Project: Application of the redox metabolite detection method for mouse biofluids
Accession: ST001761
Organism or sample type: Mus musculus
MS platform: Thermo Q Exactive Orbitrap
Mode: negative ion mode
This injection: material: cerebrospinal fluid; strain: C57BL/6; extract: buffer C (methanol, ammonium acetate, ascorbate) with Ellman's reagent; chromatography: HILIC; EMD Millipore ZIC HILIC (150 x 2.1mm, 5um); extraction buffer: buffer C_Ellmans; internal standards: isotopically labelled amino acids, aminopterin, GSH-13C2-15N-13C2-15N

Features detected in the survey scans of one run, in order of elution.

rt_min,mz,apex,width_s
20.57,276.854,1.1e5,26
20.60,135.030,2.8e5,17
20.60,135.971,2.4e5,42
20.60,129.020,2.0e5,41
20.60,160.950,2.0e5,35
20.60,90.972,1.4e5,11
20.65,143.108,4.0e5,11
20.65,128.036,1.8e5,15
20.65,110.025,1.8e5,30
20.65,166.055,6.2e4,8
20.67,91.022,6.7e5,6
20.69,306.986,8.3e5,3
20.69,257.983,2.8e5,5
20.69,426.938,1.0e5,5
20.69,259.986,9.3e4,5
20.69,416.950,8.0e4,6
20.72,432.924,1.5e5,6
20.72,111.009,1.4e5,6
20.75,116.960,5.6e5,6
20.80,72.970,1.2e5,12
20.93,129.020,1.8e5,12
